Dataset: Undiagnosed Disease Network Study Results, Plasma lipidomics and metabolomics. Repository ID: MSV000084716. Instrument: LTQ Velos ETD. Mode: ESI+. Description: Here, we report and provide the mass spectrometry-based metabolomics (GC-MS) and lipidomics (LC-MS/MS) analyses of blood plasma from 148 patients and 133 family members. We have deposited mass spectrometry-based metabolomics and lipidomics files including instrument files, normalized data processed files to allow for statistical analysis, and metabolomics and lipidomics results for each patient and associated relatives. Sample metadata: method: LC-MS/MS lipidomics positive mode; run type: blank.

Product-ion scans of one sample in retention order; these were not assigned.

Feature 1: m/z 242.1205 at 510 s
| m/z | relative abundance |
| ----- | ----- |
| 109.0574 | 720 |
| 130.1109 | 577 |
| 132.1156 | 844 |
| 136.1068 | 1497 |
| 142.0646 | 739 |
| 169.1969 | 1362 |
| 182.1267 | 8872 |
| 184.2315 | 592 |
| 199.2106 | 574 |
| 200.0423 | 1688 |
| 200.9190 | 552 |
| 206.1316 | 2009 |
| 224.1078 | 10000 |
| 225.2321 | 4207 |

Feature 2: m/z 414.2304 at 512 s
| m/z | relative abundance |
| ----- | ----- |
| 174.9206 | 1234 |
| 209.0550 | 1717 |
| 271.1433 | 1387 |
| 301.1875 | 7060 |
| 302.1730 | 3287 |
| 328.8985 | 4135 |
| 350.7342 | 1645 |
| 354.1476 | 2249 |
| 355.3541 | 2047 |
| 356.3485 | 1441 |
| 357.2295 | 6835 |
| 395.2799 | 5602 |
| 396.2484 | 7809 |
| 397.2619 | 10000 |

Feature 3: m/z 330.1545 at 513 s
| m/z | relative abundance |
| ----- | ----- |
| 145.0553 | 922 |
| 186.1241 | 2554 |
| 207.0428 | 10000 |
| 245.0326 | 896 |
| 253.0490 | 747 |
| 254.0731 | 517 |
| 256.2039 | 573 |
| 268.1686 | 2106 |
| 269.2006 | 882 |
| 272.2855 | 1215 |
| 288.1934 | 450 |
| 295.3111 | 804 |
| 312.3012 | 1844 |
| 313.2449 | 2346 |

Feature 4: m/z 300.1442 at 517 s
| m/z | relative abundance |
| ----- | ----- |
| 98.9770 | 1099 |
| 114.0024 | 945 |
| 162.0134 | 1278 |
| 168.1309 | 2793 |
| 179.0443 | 1365 |
| 197.0786 | 1266 |
| 211.9673 | 1454 |
| 240.2916 | 958 |
| 241.1014 | 1234 |
| 244.2165 | 1354 |
| 265.1607 | 2308 |
| 268.2469 | 1004 |
| 282.1463 | 10000 |
| 283.1706 | 9536 |

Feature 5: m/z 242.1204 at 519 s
| m/z | relative abundance |
| ----- | ----- |
| 98.1309 | 717 |
| 113.1114 | 739 |
| 154.0888 | 1366 |
| 171.9751 | 1454 |
| 181.1241 | 1134 |
| 182.1758 | 5239 |
| 196.1189 | 3020 |
| 197.1619 | 870 |
| 200.1602 | 884 |
| 206.0818 | 4285 |
| 215.1358 | 1119 |
| 223.1153 | 1871 |
| 224.1349 | 10000 |
| 225.1395 | 3167 |

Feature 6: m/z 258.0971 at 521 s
| m/z | relative abundance |
| ----- | ----- |
| 84.0893 | 301 |
| 145.0350 | 410 |
| 146.0276 | 274 |
| 166.0169 | 506 |
| 190.1611 | 297 |
| 192.1821 | 366 |
| 198.1578 | 995 |
| 212.1701 | 510 |
| 217.1390 | 1067 |
| 220.1746 | 412 |
| 228.1716 | 450 |
| 239.1350 | 421 |
| 240.2147 | 3875 |
| 241.1899 | 10000 |

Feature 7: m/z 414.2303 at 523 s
| m/z | relative abundance |
| ----- | ----- |
| 171.0249 | 2033 |
| 301.1302 | 7025 |
| 302.1515 | 3175 |
| 326.3538 | 2237 |
| 327.0555 | 5866 |
| 328.9282 | 6904 |
| 329.9500 | 2508 |
| 350.9416 | 3236 |
| 357.0458 | 10000 |
| 379.3094 | 2010 |
| 395.2474 | 5965 |
| 396.2998 | 8102 |
| 397.3079 | 6783 |
| 399.2707 | 2366 |

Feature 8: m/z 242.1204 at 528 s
| m/z | relative abundance |
| ----- | ----- |
| 98.0964 | 1453 |
| 99.9987 | 765 |
| 127.9705 | 808 |
| 154.1704 | 1814 |
| 165.0656 | 2502 |
| 170.0679 | 878 |
| 181.1727 | 1901 |
| 182.1220 | 6963 |
| 183.9328 | 1498 |
| 188.8835 | 1816 |
| 196.1723 | 856 |
| 200.2277 | 2482 |
| 224.0462 | 10000 |
| 225.1241 | 7041 |

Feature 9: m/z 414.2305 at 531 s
| m/z | relative abundance |
| ----- | ----- |
| 111.0895 | 1462 |
| 170.9824 | 1319 |
| 278.2180 | 1573 |
| 301.3119 | 7652 |
| 302.2108 | 4075 |
| 327.0144 | 1397 |
| 329.0194 | 3268 |
| 330.0027 | 1550 |
| 355.2314 | 1845 |
| 356.2263 | 3759 |
| 357.1785 | 10000 |
| 395.2942 | 2890 |
| 396.2760 | 7998 |
| 397.1579 | 6208 |

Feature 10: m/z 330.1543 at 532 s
| m/z | relative abundance |
| ----- | ----- |
| 108.0905 | 517 |
| 121.1015 | 516 |
| 123.1659 | 662 |
| 169.0043 | 521 |
| 185.9348 | 3206 |
| 187.0313 | 989 |
| 206.1984 | 498 |
| 207.1588 | 10000 |
| 244.9619 | 712 |
| 256.0998 | 720 |
| 272.1223 | 1307 |
| 284.2884 | 613 |
| 312.2456 | 2603 |
| 313.2112 | 3406 |

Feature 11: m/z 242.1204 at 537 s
| m/z | relative abundance |
| ----- | ----- |
| 127.9421 | 961 |
| 153.0065 | 890 |
| 172.1367 | 799 |
| 181.1552 | 1044 |
| 181.9879 | 8979 |
| 182.9136 | 2189 |
| 185.8540 | 1088 |
| 196.1028 | 1245 |
| 200.1973 | 3340 |
| 207.2101 | 1392 |
| 210.0952 | 991 |
| 214.2223 | 950 |
| 224.1598 | 10000 |
| 225.1817 | 3113 |

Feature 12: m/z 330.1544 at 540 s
| m/z | relative abundance |
| ----- | ----- |
| 145.0929 | 732 |
| 186.1180 | 2480 |
| 207.1147 | 10000 |
| 245.0220 | 1009 |
| 254.0458 | 556 |
| 255.9576 | 559 |
| 268.3297 | 2037 |
| 269.3089 | 1638 |
| 271.2173 | 548 |
| 272.1848 | 1324 |
| 294.2851 | 428 |
| 295.0890 | 586 |
| 312.3403 | 1081 |
| 313.1846 | 2749 |

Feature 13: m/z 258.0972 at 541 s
| m/z | relative abundance |
| ----- | ----- |
| 105.9913 | 725 |
| 144.0822 | 710 |
| 156.1464 | 881 |
| 164.1709 | 583 |
| 165.0491 | 1082 |
| 174.0079 | 1666 |
| 198.1507 | 2056 |
| 199.0589 | 2715 |
| 200.0396 | 1709 |
| 207.1693 | 529 |
| 214.2089 | 836 |
| 230.0752 | 2454 |
| 240.1078 | 6455 |
| 241.0831 | 10000 |

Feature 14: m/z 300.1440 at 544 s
| m/z | relative abundance |
| ----- | ----- |
| 154.0817 | 667 |
| 159.1709 | 574 |
| 168.0517 | 1014 |
| 170.1013 | 471 |
| 210.0152 | 595 |
| 211.2034 | 360 |
| 240.0447 | 888 |
| 254.2086 | 530 |
| 264.1599 | 412 |
| 272.0409 | 442 |
| 279.7495 | 613 |
| 282.2072 | 1959 |
| 283.0366 | 8535 |
| 300.1406 | 10000 |

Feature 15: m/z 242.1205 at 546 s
| m/z | relative abundance |
| ----- | ----- |
| 81.0966 | 1108 |
| 130.0594 | 1102 |
| 142.0266 | 1221 |
| 182.0945 | 7607 |
| 184.0190 | 1134 |
| 196.2518 | 1919 |
| 197.1173 | 1586 |
| 199.9966 | 898 |
| 201.1514 | 961 |
| 206.0763 | 1522 |
| 214.2407 | 1364 |
| 223.2540 | 1823 |
| 224.0489 | 10000 |
| 225.1304 | 9658 |

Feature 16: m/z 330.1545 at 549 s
| m/z | relative abundance |
| ----- | ----- |
| 145.0902 | 610 |
| 186.0790 | 3574 |
| 207.0336 | 10000 |
| 244.9764 | 741 |
| 248.1375 | 565 |
| 256.2083 | 835 |
| 267.2039 | 559 |
| 268.2450 | 1725 |
| 269.2909 | 1020 |
| 271.2928 | 582 |
| 272.2064 | 938 |
| 284.2929 | 565 |
| 312.1381 | 2463 |
| 313.1153 | 3486 |

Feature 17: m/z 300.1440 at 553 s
| m/z | relative abundance |
| ----- | ----- |
| 96.9989 | 828 |
| 106.0093 | 952 |
| 167.9346 | 1138 |
| 213.0349 | 2239 |
| 227.1000 | 1523 |
| 239.9624 | 1624 |
| 240.8762 | 1419 |
| 256.1584 | 1496 |
| 263.1090 | 1153 |
| 265.1025 | 1998 |
| 273.0891 | 1109 |
| 274.8594 | 1763 |
| 282.1132 | 7353 |
| 283.0655 | 10000 |

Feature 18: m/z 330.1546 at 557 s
| m/z | relative abundance |
| ----- | ----- |
| 108.0199 | 1057 |
| 185.9998 | 2556 |
| 207.0926 | 10000 |
| 244.8784 | 947 |
| 254.2197 | 762 |
| 256.1818 | 748 |
| 268.2528 | 3198 |
| 269.1617 | 1002 |
| 270.3206 | 1708 |
| 271.0582 | 590 |
| 272.2397 | 1119 |
| 312.0901 | 2534 |
| 313.1531 | 2578 |
| 330.1534 | 4067 |

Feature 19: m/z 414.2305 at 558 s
| m/z | relative abundance |
| ----- | ----- |
| 279.0369 | 1475 |
| 301.2276 | 8352 |
| 302.1989 | 2257 |
| 329.0376 | 4361 |
| 329.8663 | 1825 |
| 356.0793 | 1930 |
| 357.1467 | 10000 |
| 369.1010 | 1934 |
| 372.1462 | 1493 |
| 379.2083 | 2009 |
| 395.3248 | 4157 |
| 396.2567 | 6774 |
| 397.1770 | 7576 |
| 406.0247 | 2198 |

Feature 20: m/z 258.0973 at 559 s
| m/z | relative abundance |
| ----- | ----- |
| 111.0312 | 714 |
| 123.1525 | 524 |
| 157.1671 | 571 |
| 164.8600 | 643 |
| 168.0652 | 1079 |
| 170.0993 | 952 |
| 173.0337 | 686 |
| 197.1953 | 1545 |
| 198.2116 | 2085 |
| 200.0180 | 532 |
| 201.1615 | 950 |
| 230.0378 | 2141 |
| 240.2284 | 7271 |
| 241.1699 | 10000 |

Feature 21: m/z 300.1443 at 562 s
| m/z | relative abundance |
| ----- | ----- |
| 106.0793 | 1060 |
| 123.1027 | 1367 |
| 143.8417 | 1327 |
| 154.1654 | 822 |
| 195.0474 | 1093 |
| 224.9282 | 654 |
| 242.1040 | 1544 |
| 245.1129 | 1381 |
| 257.3087 | 979 |
| 258.0808 | 2375 |
| 264.3274 | 636 |
| 265.1718 | 2162 |
| 282.2405 | 6250 |
| 283.2274 | 10000 |

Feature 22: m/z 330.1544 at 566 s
| m/z | relative abundance |
| ----- | ----- |
| 186.1288 | 2037 |
| 207.0789 | 10000 |
| 244.9221 | 843 |
| 255.1940 | 428 |
| 256.1993 | 522 |
| 268.3214 | 1906 |
| 269.3202 | 1046 |
| 270.3080 | 530 |
| 271.3366 | 587 |
| 272.2674 | 896 |
| 295.2145 | 533 |
| 311.3351 | 673 |
| 312.3186 | 1896 |
| 313.2549 | 2905 |

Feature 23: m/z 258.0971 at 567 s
| m/z | relative abundance |
| ----- | ----- |
| 130.9916 | 927 |
| 155.1812 | 827 |
| 175.0543 | 717 |
| 177.1149 | 920 |
| 183.1130 | 799 |
| 189.2199 | 918 |
| 196.0614 | 753 |
| 198.0232 | 2098 |
| 215.1393 | 674 |
| 216.1192 | 1107 |
| 223.1304 | 1866 |
| 226.0898 | 1619 |
| 239.9807 | 5425 |
| 241.2132 | 10000 |

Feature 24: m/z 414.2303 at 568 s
| m/z | relative abundance |
| ----- | ----- |
| 255.1625 | 2097 |
| 282.1024 | 1912 |
| 301.0396 | 7705 |
| 302.1286 | 1021 |
| 303.2237 | 1166 |
| 328.8636 | 5236 |
| 351.0045 | 1736 |
| 354.3476 | 1830 |
| 355.1742 | 1389 |
| 357.1219 | 7008 |
| 378.0928 | 1351 |
| 395.4356 | 3772 |
| 396.1996 | 10000 |
| 397.2245 | 7732 |

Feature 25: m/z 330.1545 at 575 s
| m/z | relative abundance |
| ----- | ----- |
| 145.1111 | 650 |
| 186.0148 | 2708 |
| 187.0136 | 414 |
| 207.0714 | 10000 |
| 244.7461 | 582 |
| 256.1603 | 595 |
| 258.0756 | 414 |
| 268.3109 | 2737 |
| 272.2332 | 1070 |
| 288.2238 | 452 |
| 295.1743 | 575 |
| 311.0383 | 429 |
| 312.2701 | 2534 |
| 313.1633 | 2466 |

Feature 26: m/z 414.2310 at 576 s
| m/z | relative abundance |
| ----- | ----- |
| 267.0896 | 1029 |
| 270.2727 | 1079 |
| 278.0620 | 1123 |
| 301.2266 | 8569 |
| 302.2265 | 2019 |
| 328.9824 | 5679 |
| 330.0201 | 2035 |
| 355.3345 | 1303 |
| 356.1851 | 2153 |
| 357.2126 | 10000 |
| 378.3036 | 1054 |
| 395.3601 | 3857 |
| 396.2660 | 5512 |
| 397.3202 | 8059 |

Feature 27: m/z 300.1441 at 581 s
| m/z | relative abundance |
| ----- | ----- |
| 105.9424 | 831 |
| 112.0869 | 1023 |
| 127.9461 | 998 |
| 143.9613 | 925 |
| 210.0917 | 897 |
| 239.9967 | 2793 |
| 243.1529 | 1509 |
| 245.1610 | 1048 |
| 254.1188 | 2116 |
| 258.1924 | 3679 |
| 263.9973 | 2703 |
| 271.0453 | 990 |
| 282.2967 | 7266 |
| 283.1258 | 10000 |

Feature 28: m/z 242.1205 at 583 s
| m/z | relative abundance |
| ----- | ----- |
| 160.0782 | 1333 |
| 167.1028 | 1849 |
| 169.0415 | 2302 |
| 181.1478 | 2852 |
| 182.1161 | 9492 |
| 183.1605 | 1742 |
| 184.2207 | 1956 |
| 196.0169 | 1920 |
| 198.1296 | 1494 |
| 200.1831 | 2495 |
| 206.0167 | 1780 |
| 210.1378 | 1287 |
| 224.1052 | 10000 |
| 225.0782 | 4978 |

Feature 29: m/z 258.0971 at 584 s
| m/z | relative abundance |
| ----- | ----- |
| 106.0946 | 498 |
| 111.1018 | 481 |
| 129.0719 | 757 |
| 136.9793 | 365 |
| 168.0669 | 674 |
| 177.8382 | 520 |
| 185.2026 | 495 |
| 197.1719 | 1064 |
| 212.2003 | 1490 |
| 215.0016 | 1353 |
| 223.1320 | 1884 |
| 231.0822 | 375 |
| 240.1850 | 4688 |
| 241.2671 | 10000 |

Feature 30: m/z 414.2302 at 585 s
| m/z | relative abundance |
| ----- | ----- |
| 282.1124 | 2399 |
| 284.3323 | 1254 |
| 301.1054 | 10000 |
| 302.2169 | 4177 |
| 327.0749 | 1441 |
| 329.0284 | 5148 |
| 350.9980 | 1859 |
| 354.2365 | 2596 |
| 357.1391 | 9994 |
| 378.8750 | 1583 |
| 395.4030 | 3827 |
| 396.3083 | 8599 |
| 397.2544 | 7442 |
| 405.6785 | 1756 |

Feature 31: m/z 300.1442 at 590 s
| m/z | relative abundance |
| ----- | ----- |
| 132.9066 | 965 |
| 141.0197 | 1995 |
| 157.0068 | 1995 |
| 168.0641 | 1000 |
| 193.1877 | 1471 |
| 236.1785 | 1758 |
| 239.8276 | 4010 |
| 241.1471 | 2980 |
| 242.2713 | 1060 |
| 252.7970 | 1561 |
| 271.7931 | 1341 |
| 282.1159 | 9784 |
| 283.1506 | 10000 |
| 285.1077 | 1185 |

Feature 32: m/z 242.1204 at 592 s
| m/z | relative abundance |
| ----- | ----- |
| 109.0610 | 1593 |
| 141.9970 | 710 |
| 156.1331 | 1458 |
| 157.0066 | 797 |
| 169.1587 | 1230 |
| 182.1148 | 6182 |
| 183.2103 | 1364 |
| 195.9796 | 1608 |
| 201.0489 | 801 |
| 205.1714 | 1006 |
| 206.2493 | 1423 |
| 211.1516 | 617 |
| 213.9713 | 962 |
| 225.2542 | 10000 |

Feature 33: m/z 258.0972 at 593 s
| m/z | relative abundance |
| ----- | ----- |
| 77.0966 | 420 |
| 113.0807 | 477 |
| 122.0926 | 732 |
| 126.1660 | 679 |
| 128.0755 | 534 |
| 137.1183 | 491 |
| 167.0424 | 778 |
| 198.0741 | 553 |
| 211.1993 | 417 |
| 212.2287 | 1381 |
| 213.1518 | 1348 |
| 226.1727 | 708 |
| 240.2060 | 5430 |
| 241.1454 | 10000 |

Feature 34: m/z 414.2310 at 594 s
| m/z | relative abundance |
| ----- | ----- |
| 189.0156 | 110 |
| 301.1409 | 494 |
| 302.1440 | 94 |
| 328.8339 | 454 |
| 414.2313 | 10000 |

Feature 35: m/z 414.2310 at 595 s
| m/z | relative abundance |
| ----- | ----- |
| 123.0426 | 1662 |
| 277.9580 | 1926 |
| 301.2204 | 10000 |
| 302.1413 | 5720 |
| 310.1180 | 2630 |
| 329.0013 | 4251 |
| 340.2335 | 1613 |
| 354.1175 | 3417 |
| 355.2634 | 1588 |
| 356.3151 | 2027 |
| 357.1374 | 7496 |
| 395.2651 | 3006 |
| 396.2328 | 7789 |
| 397.2563 | 8481 |

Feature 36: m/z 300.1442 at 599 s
| m/z | relative abundance |
| ----- | ----- |
| 106.1183 | 699 |
| 164.9387 | 1202 |
| 174.1151 | 544 |
| 204.9913 | 2016 |
| 208.1057 | 876 |
| 214.8562 | 534 |
| 223.8590 | 586 |
| 240.1625 | 1092 |
| 254.2949 | 1074 |
| 264.1233 | 943 |
| 269.1234 | 563 |
| 282.0727 | 5106 |
| 283.1637 | 10000 |
| 287.2772 | 721 |

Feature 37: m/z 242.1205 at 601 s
| m/z | relative abundance |
| ----- | ----- |
| 106.0574 | 1631 |
| 112.1359 | 1566 |
| 132.8736 | 1901 |
| 154.1404 | 1195 |
| 157.1317 | 1013 |
| 170.0301 | 946 |
| 182.0720 | 7749 |
| 182.9194 | 1137 |
| 196.0819 | 2852 |
| 200.0807 | 1970 |
| 200.8678 | 1219 |
| 206.1605 | 1225 |
| 224.0888 | 10000 |
| 225.1288 | 6709 |

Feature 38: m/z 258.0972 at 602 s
| m/z | relative abundance |
| ----- | ----- |
| 104.0384 | 928 |
| 108.9827 | 769 |
| 127.9508 | 803 |
| 170.9594 | 578 |
| 183.0545 | 713 |
| 198.0585 | 660 |
| 198.9886 | 718 |
| 200.1104 | 870 |
| 213.0006 | 1139 |
| 216.1805 | 2534 |
| 223.1556 | 1367 |
| 230.1860 | 584 |
| 240.1820 | 3657 |
| 241.2624 | 10000 |

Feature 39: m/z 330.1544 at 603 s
| m/z | relative abundance |
| ----- | ----- |
| 137.0686 | 611 |
| 145.0767 | 562 |
| 186.0259 | 2400 |
| 207.0811 | 10000 |
| 244.9371 | 1019 |
| 256.0634 | 572 |
| 268.2072 | 2915 |
| 269.2396 | 1260 |
| 270.0415 | 721 |
| 272.1246 | 1249 |
| 283.1404 | 638 |
| 284.1935 | 676 |
| 312.0302 | 1747 |
| 313.1172 | 2130 |

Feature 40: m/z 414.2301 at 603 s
| m/z | relative abundance |
| ----- | ----- |
| 171.0052 | 59 |
| 189.0158 | 145 |
| 301.1407 | 544 |
| 302.1440 | 92 |
| 328.8341 | 536 |
| 414.2312 | 10000 |

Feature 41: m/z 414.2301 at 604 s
| m/z | relative abundance |
| ----- | ----- |
| 255.0368 | 1183 |
| 277.7792 | 1554 |
| 301.0561 | 9159 |
| 302.1566 | 1867 |
| 328.8756 | 4495 |
| 329.8712 | 1062 |
| 354.1864 | 1121 |
| 355.1121 | 1609 |
| 356.2379 | 1609 |
| 357.1369 | 10000 |
| 379.1416 | 1097 |
| 395.3632 | 2375 |
| 396.1953 | 5154 |
| 397.1641 | 5776 |

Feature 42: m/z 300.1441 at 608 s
| m/z | relative abundance |
| ----- | ----- |
| 106.0598 | 611 |
| 114.0068 | 804 |
| 158.9341 | 654 |
| 164.8738 | 2086 |
| 199.2328 | 714 |
| 212.0833 | 1078 |
| 214.8363 | 510 |
| 237.0240 | 1092 |
| 240.0305 | 4165 |
| 242.0488 | 706 |
| 254.2580 | 1125 |
| 258.0859 | 1488 |
| 282.2072 | 10000 |
| 283.1526 | 9995 |

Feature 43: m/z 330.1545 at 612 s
| m/z | relative abundance |
| ----- | ----- |
| 108.1017 | 502 |
| 186.1231 | 2111 |
| 207.0017 | 10000 |
| 244.9342 | 823 |
| 256.1885 | 610 |
| 257.9627 | 818 |
| 267.0565 | 583 |
| 268.2086 | 2463 |
| 269.2920 | 1997 |
| 272.2170 | 2020 |
| 284.1360 | 730 |
| 295.0428 | 850 |
| 312.1844 | 3938 |
| 313.1662 | 3674 |

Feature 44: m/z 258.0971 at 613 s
| m/z | relative abundance |
| ----- | ----- |
| 74.0559 | 479 |
| 97.1039 | 377 |
| 99.0195 | 482 |
| 109.0822 | 390 |
| 129.0740 | 1119 |
| 144.0792 | 381 |
| 192.2258 | 782 |
| 198.1033 | 1882 |
| 202.1538 | 876 |
| 215.2018 | 510 |
| 219.9353 | 585 |
| 240.1078 | 8750 |
| 241.1491 | 10000 |
| 242.0622 | 635 |

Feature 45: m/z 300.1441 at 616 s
| m/z | relative abundance |
| ----- | ----- |
| 164.9798 | 863 |
| 195.9017 | 855 |
| 209.9946 | 822 |
| 212.2688 | 918 |
| 227.2636 | 758 |
| 230.1124 | 851 |
| 240.1172 | 4333 |
| 254.1348 | 1414 |
| 265.2880 | 1589 |
| 268.1312 | 977 |
| 269.9820 | 977 |
| 272.2752 | 2749 |
| 282.3453 | 7710 |
| 283.2091 | 10000 |

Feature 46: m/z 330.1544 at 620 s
| m/z | relative abundance |
| ----- | ----- |
| 145.0050 | 1235 |
| 169.0649 | 613 |
| 184.1403 | 607 |
| 185.9665 | 3408 |
| 187.1254 | 646 |
| 206.9897 | 10000 |
| 244.9772 | 903 |
| 258.1677 | 864 |
| 268.1997 | 2041 |
| 269.2947 | 1205 |
| 272.1403 | 768 |
| 311.1306 | 709 |
| 312.2063 | 2498 |
| 313.2177 | 3511 |

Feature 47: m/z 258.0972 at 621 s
| m/z | relative abundance |
| ----- | ----- |
| 110.0884 | 742 |
| 136.0940 | 480 |
| 138.0062 | 626 |
| 163.0408 | 442 |
| 168.0619 | 559 |
| 170.1359 | 500 |
| 180.9216 | 490 |
| 185.9936 | 1964 |
| 188.9370 | 506 |
| 198.1182 | 997 |
| 201.1927 | 481 |
| 216.0059 | 422 |
| 230.1650 | 429 |
| 241.1409 | 10000 |

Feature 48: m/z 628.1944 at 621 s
| m/z | relative abundance |
| ----- | ----- |
| 102.0910 | 9759 |
| 114.1158 | 3727 |
| 133.0858 | 8257 |
| 184.1715 | 4513 |
| 244.1547 | 10000 |
| 300.8340 | 5620 |
| 318.8424 | 4115 |
| 326.2345 | 4299 |
| 328.8322 | 9278 |
| 385.2701 | 4513 |
| 462.1419 | 3733 |
| 526.7261 | 5040 |
| 582.3784 | 4503 |
| 610.4064 | 6711 |

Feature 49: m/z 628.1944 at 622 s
| m/z | relative abundance |
| ----- | ----- |
| 244.2050 | 1793 |
| 326.3012 | 3105 |
| 415.2073 | 6743 |
| 445.2588 | 1427 |
| 467.3831 | 2712 |
| 541.5347 | 1344 |
| 543.0416 | 3516 |
| 543.7816 | 2344 |
| 567.7190 | 2408 |
| 569.2936 | 3253 |
| 570.3399 | 2064 |
| 582.5218 | 1644 |
| 610.3906 | 10000 |
| 611.4226 | 9204 |

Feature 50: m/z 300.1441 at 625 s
| m/z | relative abundance |
| ----- | ----- |
| 97.0337 | 1858 |
| 179.1243 | 2394 |
| 193.0442 | 1520 |
| 193.9685 | 1886 |
| 204.2114 | 1767 |
| 207.0652 | 1398 |
| 240.1830 | 3460 |
| 241.1507 | 5481 |
| 242.0889 | 2238 |
| 250.1954 | 1801 |
| 255.2117 | 2492 |
| 264.1901 | 1465 |
| 282.2648 | 10000 |
| 283.2342 | 8429 |

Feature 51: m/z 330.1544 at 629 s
| m/z | relative abundance |
| ----- | ----- |
| 124.0264 | 462 |
| 144.9646 | 578 |
| 186.0888 | 2598 |
| 186.9562 | 1272 |
| 207.0387 | 10000 |
| 244.9723 | 825 |
| 254.0021 | 455 |
| 256.1586 | 484 |
| 258.1543 | 735 |
| 268.2291 | 3127 |
| 269.2905 | 1779 |
| 272.1151 | 1445 |
| 293.9419 | 487 |
| 313.2052 | 2769 |

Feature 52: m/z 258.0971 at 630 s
| m/z | relative abundance |
| ----- | ----- |
| 129.0027 | 731 |
| 164.1195 | 908 |
| 183.1400 | 866 |
| 198.1154 | 1257 |
| 199.1052 | 589 |
| 200.0244 | 535 |
| 212.0394 | 998 |
| 213.1297 | 654 |
| 214.1362 | 1482 |
| 222.0591 | 621 |
| 223.2094 | 1401 |
| 239.1076 | 696 |
| 240.0357 | 6875 |
| 241.0699 | 10000 |

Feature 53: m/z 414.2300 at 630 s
| m/z | relative abundance |
| ----- | ----- |
| 171.0052 | 122 |
| 189.0157 | 226 |
| 301.1407 | 1027 |
| 302.1437 | 179 |
| 328.8340 | 718 |
| 414.2311 | 10000 |

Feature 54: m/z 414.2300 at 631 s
| m/z | relative abundance |
| ----- | ----- |
| 125.0338 | 695 |
| 284.2045 | 744 |
| 301.0778 | 10000 |
| 302.1763 | 2704 |
| 329.0672 | 4815 |
| 350.8271 | 1070 |
| 354.1279 | 1377 |
| 355.2363 | 736 |
| 356.1599 | 1225 |
| 357.1111 | 5945 |
| 395.2520 | 2526 |
| 396.1719 | 4135 |
| 397.2199 | 4347 |
| 405.9239 | 884 |

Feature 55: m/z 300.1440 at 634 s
| m/z | relative abundance |
| ----- | ----- |
| 93.0564 | 524 |
| 161.0672 | 537 |
| 168.1343 | 1332 |
| 194.0522 | 1172 |
| 197.0264 | 583 |
| 219.1051 | 712 |
| 239.2069 | 652 |
| 240.1961 | 1880 |
| 243.0643 | 1775 |
| 256.1133 | 810 |
| 261.0672 | 638 |
| 266.1335 | 540 |
| 282.3320 | 2712 |
| 283.2534 | 10000 |

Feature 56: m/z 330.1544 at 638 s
| m/z | relative abundance |
| ----- | ----- |
| 186.0765 | 3003 |
| 207.0616 | 10000 |
| 245.1202 | 1068 |
| 254.0577 | 790 |
| 258.1967 | 750 |
| 268.2876 | 2286 |
| 269.3239 | 1289 |
| 270.2466 | 887 |
| 272.2368 | 947 |
| 287.3135 | 455 |
| 295.2105 | 1273 |
| 311.1452 | 853 |
| 312.1453 | 1831 |
| 313.2069 | 3142 |

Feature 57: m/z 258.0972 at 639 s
| m/z | relative abundance |
| ----- | ----- |
| 111.0828 | 789 |
| 120.0037 | 771 |
| 134.9665 | 1792 |
| 163.1179 | 824 |
| 175.1848 | 763 |
| 177.9529 | 894 |
| 184.0033 | 683 |
| 200.1880 | 952 |
| 212.1766 | 1343 |
| 215.9514 | 2280 |
| 222.2460 | 1027 |
| 223.1632 | 1626 |
| 240.0898 | 4749 |
| 241.0970 | 10000 |

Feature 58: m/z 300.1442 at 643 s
| m/z | relative abundance |
| ----- | ----- |
| 112.1059 | 1455 |
| 116.0177 | 1226 |
| 165.1148 | 1727 |
| 167.9754 | 1516 |
| 222.0667 | 1625 |
| 230.1294 | 1145 |
| 240.1987 | 1323 |
| 242.0299 | 1620 |
| 254.1374 | 1077 |
| 255.3008 | 1198 |
| 258.0322 | 1348 |
| 282.1889 | 8823 |
| 283.1570 | 5684 |
| 300.1449 | 10000 |

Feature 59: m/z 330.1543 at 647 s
| m/z | relative abundance |
| ----- | ----- |
| 145.1038 | 929 |
| 185.9743 | 1923 |
| 207.1059 | 10000 |
| 245.0594 | 645 |
| 254.2707 | 487 |
| 258.0875 | 825 |
| 267.1064 | 512 |
| 268.2076 | 1458 |
| 269.2375 | 1065 |
| 272.2201 | 961 |
| 294.2976 | 908 |
| 312.2334 | 2349 |
| 313.1875 | 3228 |
| 330.1566 | 4795 |

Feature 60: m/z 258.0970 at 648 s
| m/z | relative abundance |
| ----- | ----- |
| 92.9650 | 524 |
| 101.1005 | 842 |
| 106.0875 | 1466 |
| 134.1570 | 459 |
| 151.0968 | 723 |
| 160.1086 | 706 |
| 164.8509 | 1122 |
| 168.1658 | 500 |
| 184.0622 | 485 |
| 198.0730 | 448 |
| 223.0255 | 600 |
| 240.0522 | 4185 |
| 241.0686 | 10000 |
| 242.1026 | 712 |

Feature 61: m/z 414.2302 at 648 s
| m/z | relative abundance |
| ----- | ----- |
| 171.0053 | 195 |
| 189.0158 | 409 |
| 301.1409 | 1716 |
| 302.1443 | 349 |
| 328.8340 | 812 |
| 414.2315 | 10000 |

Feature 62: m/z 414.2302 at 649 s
| m/z | relative abundance |
| ----- | ----- |
| 188.9965 | 497 |
| 277.8894 | 561 |
| 291.2431 | 532 |
| 301.1124 | 10000 |
| 302.1853 | 2503 |
| 325.1833 | 551 |
| 328.9789 | 3501 |
| 350.9278 | 850 |
| 356.3779 | 1184 |
| 357.0706 | 3778 |
| 371.4143 | 619 |
| 395.2084 | 1544 |
| 396.1081 | 3962 |
| 397.1635 | 4182 |

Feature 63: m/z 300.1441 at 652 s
| m/z | relative abundance |
| ----- | ----- |
| 85.0733 | 508 |
| 132.1127 | 699 |
| 168.0588 | 626 |
| 177.1555 | 692 |
| 201.1791 | 1032 |
| 209.1645 | 700 |
| 211.2682 | 626 |
| 240.1472 | 1998 |
| 243.2521 | 504 |
| 252.2071 | 481 |
| 253.2142 | 941 |
| 255.2281 | 929 |
| 282.2168 | 7939 |
| 283.2515 | 10000 |

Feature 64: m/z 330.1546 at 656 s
| m/z | relative abundance |
| ----- | ----- |
| 137.9937 | 559 |
| 145.1055 | 653 |
| 186.1265 | 1862 |
| 187.1506 | 366 |
| 207.1242 | 10000 |
| 207.7913 | 388 |
| 244.9935 | 425 |
| 268.3296 | 2123 |
| 269.2730 | 576 |
| 272.2704 | 1136 |
| 284.2844 | 511 |
| 295.1603 | 551 |
| 312.3329 | 2311 |
| 313.3301 | 1654 |

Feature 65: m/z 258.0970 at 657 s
| m/z | relative abundance |
| ----- | ----- |
| 114.0987 | 572 |
| 131.0423 | 734 |
| 164.1771 | 735 |
| 168.0150 | 2632 |
| 170.1622 | 465 |
| 182.0824 | 504 |
| 200.0259 | 461 |
| 201.1666 | 484 |
| 205.0515 | 489 |
| 213.1572 | 556 |
| 216.0619 | 1793 |
| 223.1887 | 774 |
| 240.1789 | 3462 |
| 241.1314 | 10000 |

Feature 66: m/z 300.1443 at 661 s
| m/z | relative abundance |
| ----- | ----- |
| 136.9583 | 867 |
| 168.1269 | 2054 |
| 208.2056 | 1019 |
| 212.0861 | 1403 |
| 232.1919 | 923 |
| 239.2332 | 867 |
| 239.9736 | 1279 |
| 251.2404 | 1553 |
| 253.1690 | 828 |
| 258.2419 | 1940 |
| 265.2893 | 937 |
| 269.2474 | 1741 |
| 282.2223 | 10000 |
| 283.2433 | 6660 |

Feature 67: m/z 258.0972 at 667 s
| m/z | relative abundance |
| ----- | ----- |
| 97.1223 | 297 |
| 99.0975 | 380 |
| 111.0931 | 275 |
| 131.0960 | 293 |
| 136.0939 | 315 |
| 152.1614 | 331 |
| 168.0813 | 473 |
| 174.8716 | 279 |
| 198.1673 | 1124 |
| 210.8174 | 556 |
| 214.2105 | 602 |
| 217.1495 | 316 |
| 240.2443 | 2729 |
| 241.1611 | 10000 |

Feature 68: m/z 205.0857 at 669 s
| m/z | relative abundance |
| ----- | ----- |
| 159.1162 | 593 |
| 205.0858 | 10000 |

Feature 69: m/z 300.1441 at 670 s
| m/z | relative abundance |
| ----- | ----- |
| 106.0399 | 687 |
| 127.0866 | 2061 |
| 148.0736 | 1221 |
| 206.1809 | 756 |
| 214.9578 | 815 |
| 237.0487 | 1393 |
| 240.1524 | 1450 |
| 251.7822 | 903 |
| 254.1703 | 1662 |
| 255.2170 | 903 |
| 258.2293 | 1538 |
| 272.2058 | 1116 |
| 282.1467 | 5773 |
| 283.1914 | 10000 |

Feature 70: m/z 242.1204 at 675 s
| m/z | relative abundance |
| ----- | ----- |
| 108.0203 | 1031 |
| 127.9567 | 1552 |
| 167.1790 | 1171 |
| 168.7977 | 1356 |
| 180.0946 | 1009 |
| 182.0229 | 7715 |
| 183.1600 | 3779 |
| 200.2200 | 3235 |
| 206.1182 | 941 |
| 206.9675 | 1467 |
| 210.1572 | 1194 |
| 214.1514 | 2010 |
| 224.1470 | 10000 |
| 224.9490 | 1639 |

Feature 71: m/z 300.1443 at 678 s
| m/z | relative abundance |
| ----- | ----- |
| 159.1733 | 857 |
| 168.0617 | 2138 |
| 170.1534 | 700 |
| 184.0276 | 1155 |
| 191.2259 | 1030 |
| 205.2216 | 1990 |
| 213.0891 | 730 |
| 228.7361 | 763 |
| 240.2570 | 1083 |
| 241.1221 | 3155 |
| 254.1490 | 2280 |
| 271.1411 | 722 |
| 282.2754 | 8973 |
| 283.1985 | 10000 |

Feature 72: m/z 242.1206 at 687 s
| m/z | relative abundance |
| ----- | ----- |
| 97.0046 | 803 |
| 98.0098 | 644 |
| 155.1789 | 571 |
| 166.1092 | 1577 |
| 167.9963 | 592 |
| 169.1984 | 665 |
| 182.1106 | 10000 |
| 184.0341 | 654 |
| 196.1062 | 1113 |
| 197.0547 | 1599 |
| 212.9277 | 717 |
| 223.1953 | 637 |
| 224.1736 | 7920 |
| 225.2264 | 7539 |

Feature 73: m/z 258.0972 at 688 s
| m/z | relative abundance |
| ----- | ----- |
| 81.1046 | 637 |
| 99.1340 | 667 |
| 139.1588 | 825 |
| 169.0977 | 669 |
| 180.9913 | 759 |
| 183.1455 | 1074 |
| 198.0320 | 1816 |
| 199.0912 | 1353 |
| 201.1526 | 1504 |
| 211.1072 | 630 |
| 212.1043 | 1923 |
| 230.1234 | 800 |
| 241.1552 | 10000 |
| 241.9285 | 1218 |

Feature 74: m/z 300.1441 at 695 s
| m/z | relative abundance |
| ----- | ----- |
| 97.9983 | 824 |
| 144.9520 | 1019 |
| 177.0913 | 1012 |
| 182.1185 | 508 |
| 214.8772 | 589 |
| 217.8578 | 757 |
| 226.1949 | 1098 |
| 237.2133 | 1913 |
| 240.0610 | 1915 |
| 256.8912 | 1022 |
| 263.9243 | 2546 |
| 265.2865 | 2040 |
| 282.0769 | 6674 |
| 283.2136 | 10000 |

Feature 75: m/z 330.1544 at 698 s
| m/z | relative abundance |
| ----- | ----- |
| 145.1010 | 704 |
| 183.1561 | 541 |
| 186.0712 | 2141 |
| 207.0473 | 10000 |
| 268.3006 | 2517 |
| 269.2567 | 939 |
| 270.2431 | 1245 |
| 271.2045 | 673 |
| 272.2059 | 1599 |
| 295.1073 | 673 |
| 301.2700 | 532 |
| 312.2375 | 1752 |
| 313.1825 | 4148 |
| 330.1584 | 6177 |

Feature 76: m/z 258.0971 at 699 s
| m/z | relative abundance |
| ----- | ----- |
| 98.0285 | 487 |
| 113.1321 | 620 |
| 123.1252 | 762 |
| 168.1090 | 1017 |
| 171.0793 | 600 |
| 175.1729 | 563 |
| 181.1405 | 469 |
| 184.1900 | 1344 |
| 198.0028 | 596 |
| 214.1795 | 435 |
| 216.1773 | 797 |
| 223.1407 | 815 |
| 240.1071 | 6494 |
| 241.0975 | 10000 |

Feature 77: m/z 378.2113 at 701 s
| m/z | relative abundance |
| ----- | ----- |
| 97.0855 | 3621 |
| 111.0374 | 1969 |
| 113.0079 | 2113 |
| 114.9948 | 2859 |
| 123.0409 | 3679 |
| 141.1654 | 3643 |
| 242.1088 | 1803 |
| 273.2386 | 2432 |
| 293.0088 | 2097 |
| 315.0506 | 3762 |
| 318.2785 | 3271 |
| 337.2003 | 5493 |
| 360.3403 | 10000 |
| 361.1767 | 4460 |

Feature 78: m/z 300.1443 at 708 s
| m/z | relative abundance |
| ----- | ----- |
| 111.0886 | 1158 |
| 137.0761 | 1371 |
| 165.0551 | 1339 |
| 168.1977 | 1832 |
| 213.1252 | 1298 |
| 214.9237 | 1001 |
| 222.0262 | 1004 |
| 239.8864 | 3281 |
| 242.1756 | 5626 |
| 254.2949 | 1161 |
| 255.0542 | 1353 |
| 268.2762 | 1118 |
| 282.1622 | 6668 |
| 283.1331 | 10000 |

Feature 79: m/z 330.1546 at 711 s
| m/z | relative abundance |
| ----- | ----- |
| 107.9826 | 604 |
| 176.1092 | 1107 |
| 186.1104 | 1371 |
| 207.0581 | 10000 |
| 245.0653 | 1276 |
| 254.1284 | 741 |
| 268.2629 | 3054 |
| 269.2996 | 1310 |
| 271.1547 | 579 |
| 272.3293 | 1578 |
| 295.1699 | 1071 |
| 300.1636 | 594 |
| 312.2513 | 2487 |
| 313.2222 | 3127 |

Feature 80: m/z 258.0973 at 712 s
| m/z | relative abundance |
| ----- | ----- |
| 126.1617 | 431 |
| 151.0903 | 221 |
| 159.0636 | 383 |
| 168.0524 | 426 |
| 175.0938 | 250 |
| 198.0179 | 505 |
| 199.0144 | 388 |
| 200.0231 | 333 |
| 223.1254 | 1068 |
| 224.1959 | 445 |
| 230.1295 | 1164 |
| 239.2202 | 638 |
| 240.1238 | 2800 |
| 241.1520 | 10000 |

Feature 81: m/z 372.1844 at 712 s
| m/z | relative abundance |
| ----- | ----- |
| 186.0581 | 241 |
| 283.2634 | 54 |
| 372.1834 | 10000 |

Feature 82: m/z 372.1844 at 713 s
| m/z | relative abundance |
| ----- | ----- |
| 128.9936 | 1415 |
| 147.0279 | 1390 |
| 186.0932 | 886 |
| 240.9783 | 1350 |
| 242.0722 | 922 |
| 259.2454 | 3030 |
| 260.2450 | 3896 |
| 283.2235 | 680 |
| 308.8267 | 704 |
| 311.7434 | 906 |
| 337.1445 | 966 |
| 354.3018 | 2512 |
| 355.2749 | 4670 |
| 356.0294 | 10000 |

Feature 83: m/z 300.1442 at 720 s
| m/z | relative abundance |
| ----- | ----- |
| 121.1091 | 852 |
| 164.9488 | 729 |
| 166.0423 | 1082 |
| 168.0287 | 3276 |
| 209.1499 | 722 |
| 212.0850 | 2169 |
| 240.0376 | 2275 |
| 240.8937 | 2063 |
| 242.2410 | 1998 |
| 254.1159 | 974 |
| 259.2776 | 1053 |
| 265.3075 | 1035 |
| 282.1785 | 6924 |
| 283.3011 | 10000 |

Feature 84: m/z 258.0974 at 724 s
| m/z | relative abundance |
| ----- | ----- |
| 127.9834 | 1086 |
| 174.2183 | 807 |
| 182.2097 | 453 |
| 185.0793 | 413 |
| 187.8506 | 620 |
| 198.1532 | 892 |
| 210.0167 | 850 |
| 213.0309 | 1836 |
| 216.1260 | 1042 |
| 216.7863 | 1653 |
| 223.1242 | 481 |
| 230.1240 | 502 |
| 240.0641 | 6890 |
| 241.0316 | 10000 |

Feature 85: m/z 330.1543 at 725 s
| m/z | relative abundance |
| ----- | ----- |
| 186.0656 | 2664 |
| 187.0971 | 803 |
| 207.0668 | 10000 |
| 245.0349 | 975 |
| 256.1326 | 757 |
| 258.1421 | 798 |
| 268.2031 | 2407 |
| 269.2202 | 1504 |
| 272.1120 | 1473 |
| 284.2834 | 1080 |
| 293.8839 | 932 |
| 295.0585 | 745 |
| 312.1416 | 1415 |
| 313.0704 | 4143 |

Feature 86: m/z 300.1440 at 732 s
| m/z | relative abundance |
| ----- | ----- |
| 165.0635 | 2787 |
| 168.0663 | 1647 |
| 212.0616 | 1396 |
| 226.1370 | 941 |
| 237.1324 | 1473 |
| 239.2346 | 3354 |
| 239.9923 | 1036 |
| 242.2859 | 1480 |
| 244.1233 | 1343 |
| 245.2198 | 1618 |
| 257.1097 | 1046 |
| 258.3252 | 1521 |
| 282.1455 | 7621 |
| 283.3032 | 10000 |

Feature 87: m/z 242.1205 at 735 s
| m/z | relative abundance |
| ----- | ----- |
| 109.1487 | 888 |
| 123.1247 | 1429 |
| 142.1838 | 1265 |
| 162.0085 | 957 |
| 169.1688 | 1003 |
| 182.0402 | 8530 |
| 183.0706 | 3726 |
| 185.2145 | 1166 |
| 196.2274 | 3015 |
| 199.9170 | 6362 |
| 201.1100 | 983 |
| 223.1677 | 1798 |
| 224.1916 | 10000 |
| 225.0379 | 5498 |

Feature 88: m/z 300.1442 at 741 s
| m/z | relative abundance |
| ----- | ----- |
| 98.1205 | 1316 |
| 147.0295 | 2045 |
| 164.9691 | 1043 |
| 167.9699 | 1077 |
| 178.9337 | 1987 |
| 199.0091 | 1968 |
| 202.0967 | 957 |
| 208.2059 | 1051 |
| 223.1026 | 1448 |
| 240.1325 | 929 |
| 252.9533 | 1125 |
| 254.0671 | 1760 |
| 258.1258 | 2031 |
| 283.2021 | 10000 |

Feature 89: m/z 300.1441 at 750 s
| m/z | relative abundance |
| ----- | ----- |
| 81.0924 | 1615 |
| 109.0018 | 1147 |
| 133.1705 | 1022 |
| 167.9747 | 2145 |
| 207.1256 | 3605 |
| 213.2144 | 1031 |
| 239.8657 | 1605 |
| 241.0470 | 3669 |
| 245.0467 | 3745 |
| 254.1172 | 1437 |
| 268.1242 | 1427 |
| 271.9697 | 3256 |
| 282.2535 | 5385 |
| 283.1460 | 10000 |

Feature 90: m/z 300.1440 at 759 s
| m/z | relative abundance |
| ----- | ----- |
| 121.9702 | 1267 |
| 141.0058 | 1479 |
| 147.0738 | 1205 |
| 149.1800 | 1415 |
| 164.9432 | 1775 |
| 202.9723 | 1353 |
| 239.9922 | 2740 |
| 244.9335 | 1271 |
| 257.1453 | 1386 |
| 258.1884 | 1272 |
| 265.0885 | 1666 |
| 272.2450 | 1184 |
| 282.2304 | 10000 |
| 283.1136 | 7939 |

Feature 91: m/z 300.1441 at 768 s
| m/z | relative abundance |
| ----- | ----- |
| 124.0916 | 1432 |
| 171.0333 | 2648 |
| 197.1837 | 1502 |
| 210.9978 | 1994 |
| 223.0779 | 2021 |
| 240.1622 | 2447 |
| 241.0462 | 2125 |
| 241.9621 | 2368 |
| 244.1699 | 1457 |
| 255.1268 | 1828 |
| 257.9984 | 1818 |
| 265.1029 | 3749 |
| 282.1388 | 10000 |
| 283.0581 | 8804 |
